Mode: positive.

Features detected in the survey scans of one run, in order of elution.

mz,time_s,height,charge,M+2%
100.513,20,3.0e0,-,-
102.091,20,9.1e0,-,-
275.889,20,6.1e0,-,-
107.955,21,8.3e0,-,-
111.982,21,5.9e0,-,-
112.957,22,1.0e1,-,-
101.945,23,3.0e0,-,-
145.930,24,2.5e1,-,-
159.957,24,8.4e0,-,-
117.940,25,1.9e1,-,-
186.962,26,3.0e1,-,-
135.945,26,1.3e1,-,-
117.936,27,1.5e1,-,-
118.946,27,8.1e0,-,-
124.953,28,3.0e0,-,-
258.887,28,1.1e1,-,-
303.888,28,9.1e0,-,-
187.961,30,5.1e0,-,-
126.951,30,3.0e0,-,-
139.025,30,8.1e0,-,-
143.961,31,2.7e1,-,-
213.923,32,5.1e0,-,-
102.016,33,3.5e0,-,-
142.962,33,1.6e1,-,-
155.001,33,7.1e0,-,-
186.959,34,2.6e1,-,-
158.008,36,1.5e1,-,-
101.969,36,6.1e0,-,-
145.935,37,3.1e1,-,-
163.938,37,8.1e0,-,-
102.094,37,7.1e0,-,-
128.035,38,5.1e0,-,-
105.958,38,3.0e0,-,-
117.937,39,2.0e1,-,-
146.169,40,2.9e1,-,-
263.871,40,4.1e0,-,-
135.947,40,1.4e1,-,-
276.907,41,4.1e0,-,-
118.948,41,5.1e0,-,-
420.822,42,5.1e0,-,-
384.931,42,3.6e1,-,-
700.797,42,3.1e1,-,-
327.895,42,2.5e1,-,-
132.996,42,1.7e1,-,-
497.890,42,1.6e1,-,-
215.915,43,3.4e1,-,-
152.040,43,3.0e1,-,-
116.987,43,2.0e1,-,-
156.016,43,2.0e1,-,-
296.949,43,1.9e1,-,-
105.007,43,1.9e1,-,-
556.856,43,1.6e1,-,-
105.965,43,1.2e1,-,-
117.947,43,2.9e1,-,-
441.881,43,2.8e1,-,-
643.867,43,2.4e1,-,-
273.970,43,1.4e1,-,-
123.044,44,2.9e1,-,-
594.746,46,3.7e1,-,-
949.571,47,3.6e1,-,-
848.638,47,3.2e1,-,-
1470.324,48,3.1e1,-,-
120.068,51,3.6e1,-,-
118.087,52,3.1e1,-,-
510.799,52,1.3e1,-,-
127.042,53,3.6e1,-,-
221.028,53,1.4e1,-,-
175.118,55,1.4e1,-,-
106.050,56,2.0e1,-,-
104.072,56,1.7e1,-,-
128.047,56,3.4e1,-,-
115.042,56,3.2e1,-,-
462.183,56,3.0e1,-,-
327.125,56,2.9e1,-,-
290.099,56,2.3e1,-,-
223.064,57,3.2e1,-,-
115.038,57,3.0e1,-,-
1396.421,57,2.6e1,-,-
1225.873,57,2.4e1,-,-
112.053,57,2.4e1,-,-
120.071,57,1.4e1,-,-
884.757,57,3.0e1,-,-
1578.509,57,2.3e1,-,-
1081.269,58,2.6e1,-,-
784.193,58,1.5e1,-,-
134.047,58,3.3e1,-,-
370.077,58,1.9e1,-,-
577.106,59,3.2e1,-,-
503.203,59,3.1e1,-,-
740.173,59,3.5e1,-,-
1543.359,59,2.7e1,-,-
138.053,59,2.1e1,-,-
839.145,59,1.8e1,-,-
860.130,59,1.2e1,-,-
385.088,60,2.5e1,-,-
433.021,60,3.1e1,-,-
397.050,62,3.6e1,-,-
435.024,62,1.9e1,-,-
113.965,62,2.3e1,-,-
247.041,63,2.4e1,-,-
